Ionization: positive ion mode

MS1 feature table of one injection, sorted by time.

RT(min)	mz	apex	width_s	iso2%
7.69	768.580	3.6e4	3	11
7.69	325.212	3.1e4	3	-
7.69	281.247	2.9e4	3	-
7.69	754.535	2.4e4	3	-
7.69	793.542	2.2e4	3	-
7.69	794.595	2.1e4	3	49
7.69	766.569	2.1e4	3	-
7.69	666.478	1.9e4	3	-
7.69	816.584	1.8e4	3	-
7.69	741.532	1.8e4	3	-
7.69	756.548	1.5e4	3	-
7.69	118.066	1.5e4	3	-
7.69	707.374	1.5e4	2	35
7.69	742.535	1.4e4	3	-
7.69	393.198	1.2e4	3	-
7.69	835.662	1.1e4	3	-
7.69	753.582	1.0e4	3	-
7.69	830.563	1.0e4	3	-
7.69	900.565	1.0e4	3	15
7.69	790.559	9.1e3	3	37
7.69	836.611	7.9e3	3	18
7.69	750.540	7.8e3	41	-
7.69	341.163	6.6e3	4	-
7.69	335.162	6.3e3	3	-
7.69	751.553	6.1e3	3	-
7.69	818.595	5.6e3	3	-
7.69	303.217	5.0e3	3	-
7.69	876.569	4.5e3	3	-
7.69	193.159	4.4e3	3	-
7.69	810.887	4.4e3	2	-
7.69	858.587	4.3e3	3	-
7.69	207.174	4.2e3	3	-
7.69	740.557	4.1e3	3	-
7.69	179.143	3.9e3	3	-
7.70	639.388	1.0e4	3	54
7.70	878.582	9.8e3	3	-
7.70	461.185	6.0e3	3	-
7.70	406.263	5.4e3	41	-
7.70	773.517	4.3e3	3	-
7.70	798.535	4.1e3	4	-
7.71	362.244	4.0e3	4	-
7.72	265.253	1.7e4	2	-
7.72	441.252	5.7e3	3	-
7.72	247.241	5.5e3	3	-
7.72	379.283	4.7e3	3	-
7.72	339.291	4.6e4	3	-
7.72	357.299	2.6e4	3	-
7.72	538.343	6.6e3	25	-
7.73	407.316	4.4e3	2	-
7.73	713.445	4.1e3	6	-
7.73	429.298	6.1e3	3	-
7.74	415.236	9.8e3	3	-
7.74	353.265	7.7e3	3	-
7.74	485.360	3.9e3	3	-
7.76	752.534	4.4e3	6	-
7.76	182.962	4.2e3	64	-
7.76	383.278	3.9e3	53	-
7.78	628.501	4.6e3	2	-
7.79	510.354	4.1e4	3	4
7.79	217.104	6.0e3	5	-
7.80	210.127	6.5e3	3	-
7.80	427.305	5.6e3	30	-
7.80	584.472	5.4e3	3	-
7.80	229.139	5.1e3	5	-
7.81	552.401	4.5e4	3	-
7.81	104.108	6.9e3	6	-
7.81	574.383	1.7e4	4	-
7.81	217.107	5.5e3	2	-
7.82	375.228	1.7e4	3	-
7.82	331.262	1.4e4	3	-
7.82	425.279	3.9e3	2	-
7.83	357.300	4.4e4	3	-
7.83	379.283	3.8e4	3	-
7.83	265.253	2.9e4	3	-
7.83	441.252	1.4e4	3	-
7.83	247.244	8.9e3	3	-
7.83	540.446	5.9e3	3	-
7.83	400.304	4.2e3	91	-
7.83	536.370	4.1e4	3	-
7.83	362.237	4.4e3	12	-
7.84	558.352	1.6e4	3	-
7.84	165.991	9.1e3	50	-
7.84	496.421	4.2e3	3	-
7.85	578.417	1.7e4	4	-
7.85	217.104	5.9e3	3	-
7.85	363.182	3.9e4	3	31
7.85	351.227	1.3e4	3	-
7.85	600.399	8.6e3	3	-
7.85	345.211	7.2e3	3	-
7.85	494.317	7.0e3	29	-
7.85	289.250	4.9e3	3	-
7.85	366.187	3.9e3	3	-
7.87	512.502	2.2e4	4	5
7.87	142.988	5.6e3	26	-
7.87	457.349	4.9e3	3	-
7.87	91.506	1.2e4	25	-
7.87	355.068	7.3e3	3	-
7.88	559.130	1.9e4	2	27
7.88	539.348	1.7e4	3	7
7.88	371.099	8.5e3	3	19
